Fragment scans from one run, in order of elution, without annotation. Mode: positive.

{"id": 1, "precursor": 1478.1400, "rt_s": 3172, "moz": [734.618, 735.621, 743.776, 744.652, 748.677, 758.754, 917.691, 927.805, 1419.274], "height": [60, 3, 3, 100, 12, 12, 10, 4, 4]}

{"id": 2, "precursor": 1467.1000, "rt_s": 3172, "moz": [477.385, 720.812, 731.798, 732.740, 733.655, 734.713, 735.720, 736.620, 746.746, 747.714, 748.775, 749.692, 818.930, 856.647, 858.865, 901.483, 915.936, 917.729, 918.766, 919.874, 1316.178, 1408.186], "height": [2, 2, 2, 83, 100, 91, 89, 9, 13, 17, 15, 15, 4, 4, 5, 2, 11, 25, 44, 19, 4, 12]}

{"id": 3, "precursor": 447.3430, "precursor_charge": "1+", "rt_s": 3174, "moz": [85.103, 99.083, 141.074, 149.006, 289.140, 289.765, 307.144, 431.162], "height": [20, 15, 71, 7, 100, 2, 37, 9]}

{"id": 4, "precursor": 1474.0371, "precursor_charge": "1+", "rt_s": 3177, "moz": [557.835, 590.717, 696.539, 731.791, 732.606, 734.656, 735.834, 736.607, 737.744, 738.727, 739.694, 740.739, 741.682, 742.661, 744.634, 748.960, 749.863, 751.710, 752.709, 753.810, 754.864, 756.699, 757.767, 759.588, 854.798, 864.763, 920.722, 921.693, 922.757, 924.552, 927.817, 1040.658, 1107.958, 1399.664], "height": [3, 5, 8, 7, 5, 3, 55, 100, 91, 94, 98, 84, 18, 11, 21, 16, 15, 11, 28, 22, 14, 24, 18, 6, 7, 3, 6, 9, 5, 7, 21, 4, 16, 3]}

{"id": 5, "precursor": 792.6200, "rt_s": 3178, "moz": [184.019, 607.600, 651.591, 733.680, 734.637], "height": [18, 4, 100, 2, 41]}

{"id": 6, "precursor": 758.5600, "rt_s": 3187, "moz": [184.056, 573.593, 574.558, 575.547, 697.674, 698.592, 699.570], "height": [36, 2, 12, 7, 10, 100, 61]}

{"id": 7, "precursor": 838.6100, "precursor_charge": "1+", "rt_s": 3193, "moz": [184.013, 185.007, 186.001, 756.612], "height": [100, 25, 14, 9]}

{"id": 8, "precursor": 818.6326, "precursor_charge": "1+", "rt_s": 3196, "moz": [184.011, 633.633, 676.388, 677.616, 678.441, 757.720, 758.586, 759.625, 760.638, 800.669], "height": [64, 15, 2, 81, 2, 3, 35, 27, 100, 10]}

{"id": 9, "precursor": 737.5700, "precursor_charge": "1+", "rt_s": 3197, "moz": [124.999, 184.072, 185.076, 186.077, 187.080], "height": [3, 100, 36, 28, 4]}

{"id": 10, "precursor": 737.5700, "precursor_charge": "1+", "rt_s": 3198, "moz": [184.050, 185.050, 186.059, 187.049, 498.424], "height": [100, 37, 35, 5, 2]}

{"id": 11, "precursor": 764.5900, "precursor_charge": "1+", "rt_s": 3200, "moz": [124.999, 184.072, 185.076, 186.077, 187.080], "height": [3, 100, 37, 38, 8]}

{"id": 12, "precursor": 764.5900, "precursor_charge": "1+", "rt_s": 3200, "moz": [184.039, 184.995, 186.011, 187.009, 581.661, 623.513, 705.546, 721.634, 746.712], "height": [100, 45, 43, 9, 2, 6, 7, 3, 5]}

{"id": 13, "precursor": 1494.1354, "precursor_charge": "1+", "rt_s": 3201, "moz": [734.605, 735.265, 748.574, 760.640, 774.667, 917.672, 943.700, 1435.262], "height": [89, 4, 14, 100, 14, 7, 6, 6]}

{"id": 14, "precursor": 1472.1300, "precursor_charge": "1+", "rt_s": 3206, "moz": [124.999, 184.072, 185.076, 186.077], "height": [4, 100, 21, 12]}

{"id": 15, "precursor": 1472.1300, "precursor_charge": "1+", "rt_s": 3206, "moz": [734.615, 735.645, 736.627, 737.633, 738.617, 748.631, 749.709, 750.663, 751.658, 752.694, 918.739, 919.770, 920.772, 921.806, 1412.315, 1413.304], "height": [26, 73, 100, 74, 29, 3, 12, 13, 11, 4, 3, 4, 8, 4, 2, 11]}

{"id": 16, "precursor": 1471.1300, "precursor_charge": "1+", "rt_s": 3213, "moz": [734.647, 735.662, 736.622, 737.720, 748.717, 749.604, 750.612, 751.666, 918.818, 919.780, 920.726, 1412.178], "height": [42, 88, 100, 39, 4, 11, 14, 9, 7, 8, 4, 6]}

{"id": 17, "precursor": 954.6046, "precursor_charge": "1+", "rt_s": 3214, "moz": [284.277, 306.303, 328.138, 356.174, 372.264, 415.663, 443.434, 478.403, 499.368, 554.310, 577.804, 592.718, 611.661, 612.610, 630.685, 691.328, 715.571, 734.889, 737.760, 744.712, 745.804, 748.487, 758.143, 760.859, 771.841, 783.153, 784.562, 816.223, 831.072, 880.593, 891.492, 893.066, 895.859, 918.922, 935.939, 936.899], "height": [14, 15, 12, 15, 22, 13, 19, 30, 17, 23, 17, 21, 70, 36, 46, 19, 16, 25, 21, 100, 28, 23, 30, 20, 91, 25, 13, 34, 12, 26, 37, 21, 22, 30, 37, 53]}

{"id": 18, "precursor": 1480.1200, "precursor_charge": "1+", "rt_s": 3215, "moz": [718.715, 719.616, 720.649, 732.800, 734.671, 735.649, 736.658, 744.652, 745.673, 746.662, 748.115, 748.773, 749.814, 750.808, 758.742, 759.658, 760.687, 761.747, 762.656, 774.700, 775.757, 831.793, 903.920, 917.751, 918.784, 919.675, 927.706, 928.800, 929.740, 943.859, 1421.258], "height": [11, 19, 87, 3, 95, 59, 23, 51, 82, 100, 3, 18, 11, 7, 5, 13, 91, 13, 11, 13, 3, 2, 3, 7, 8, 5, 2, 5, 7, 6, 15]}

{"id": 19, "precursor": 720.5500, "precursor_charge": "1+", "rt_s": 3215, "moz": [170.022, 184.053, 551.575, 577.618, 578.633, 579.613, 596.704], "height": [4, 50, 100, 6, 10, 63, 3]}

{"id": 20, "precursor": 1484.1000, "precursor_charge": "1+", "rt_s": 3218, "moz": [496.289, 567.601, 722.590, 723.575, 731.555, 734.637, 735.539, 736.601, 737.954, 747.695, 748.774, 749.729, 750.733, 756.839, 762.677, 764.610, 776.688, 815.744, 857.351, 907.683, 917.793, 918.792, 947.944, 1370.206, 1398.389, 1425.208, 1425.868], "height": [4, 5, 5, 9, 4, 34, 20, 35, 4, 9, 38, 38, 100, 8, 9, 30, 6, 12, 9, 5, 8, 9, 8, 9, 13, 29, 3]}

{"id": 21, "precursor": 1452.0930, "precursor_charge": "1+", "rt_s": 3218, "moz": [692.688, 706.594, 716.854, 718.646, 719.618, 732.770, 734.729, 748.573, 760.980, 761.644, 842.690, 917.740, 918.883, 943.723, 1199.801, 1392.070, 1393.091, 1409.270, 1433.883], "height": [26, 2, 4, 100, 9, 4, 45, 12, 6, 2, 5, 8, 3, 5, 3, 3, 5, 6, 2]}

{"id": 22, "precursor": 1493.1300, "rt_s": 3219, "moz": [731.763, 732.669, 733.644, 734.650, 735.691, 736.748, 746.696, 747.724, 748.744, 749.759, 756.751, 757.825, 758.709, 759.699, 760.694, 761.698, 762.615, 772.768, 773.800, 774.733, 775.678, 817.853, 915.800, 916.826, 917.905, 918.920, 919.846, 942.938, 943.858, 944.810, 945.776, 1434.283], "height": [3, 89, 77, 38, 32, 3, 17, 14, 7, 6, 2, 5, 39, 41, 92, 100, 5, 4, 4, 16, 17, 2, 4, 4, 2, 3, 3, 2, 5, 11, 4, 14]}

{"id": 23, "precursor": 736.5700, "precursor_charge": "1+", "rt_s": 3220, "moz": [124.999, 184.072, 185.076, 186.077], "height": [2, 100, 25, 10]}

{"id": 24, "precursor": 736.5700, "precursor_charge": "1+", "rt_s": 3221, "moz": [184.042, 185.034, 186.042], "height": [100, 30, 15]}

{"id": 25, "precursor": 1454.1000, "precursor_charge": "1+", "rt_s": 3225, "moz": [662.688, 676.526, 692.863, 693.615, 694.457, 718.605, 719.693, 720.622, 721.708, 733.899, 734.618, 735.756, 736.769, 746.507, 748.742, 749.723, 760.690, 761.923, 762.826, 776.744, 851.912, 917.762, 918.796, 1310.086, 1395.075, 1422.197], "height": [3, 2, 10, 8, 4, 5, 25, 100, 4, 6, 100, 9, 6, 4, 21, 5, 6, 7, 3, 3, 4, 8, 3, 2, 9, 2]}

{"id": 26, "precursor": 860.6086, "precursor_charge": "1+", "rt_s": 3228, "moz": [184.027, 184.779, 478.462, 550.543, 604.433, 675.615, 677.653, 800.628, 801.656, 842.603], "height": [100, 4, 2, 3, 2, 9, 3, 18, 17, 10]}

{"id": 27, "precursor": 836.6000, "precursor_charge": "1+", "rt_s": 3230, "moz": [184.024, 184.977, 651.594], "height": [100, 12, 17]}

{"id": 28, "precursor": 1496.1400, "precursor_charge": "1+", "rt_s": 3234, "moz": [734.651, 735.678, 736.724, 748.684, 749.739, 750.755, 760.665, 761.666, 762.665, 774.781, 775.676, 776.720, 846.862, 917.835, 918.796, 919.725, 943.756, 944.666, 945.754, 1436.164, 1437.107], "height": [63, 94, 51, 9, 13, 8, 63, 100, 62, 8, 14, 8, 2, 3, 5, 5, 4, 7, 5, 3, 13]}

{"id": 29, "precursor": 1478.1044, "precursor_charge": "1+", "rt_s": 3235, "moz": [718.723, 732.675, 734.627, 736.141, 742.703, 744.607, 748.673, 758.632, 760.729, 761.516, 774.719, 917.789, 943.867, 1419.178], "height": [50, 4, 44, 2, 3, 100, 8, 10, 21, 6, 4, 7, 4, 8]}

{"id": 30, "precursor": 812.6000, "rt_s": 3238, "moz": [184.026, 185.012, 186.005, 627.616], "height": [100, 22, 5, 29]}

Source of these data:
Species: Mus musculus
Mass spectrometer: LTQ Orbitrap Velos
Method: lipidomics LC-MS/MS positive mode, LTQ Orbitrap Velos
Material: lung
Time: 7 days
Study: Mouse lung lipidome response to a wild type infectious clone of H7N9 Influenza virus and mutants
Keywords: omics, lipidomics, H7N9
Repository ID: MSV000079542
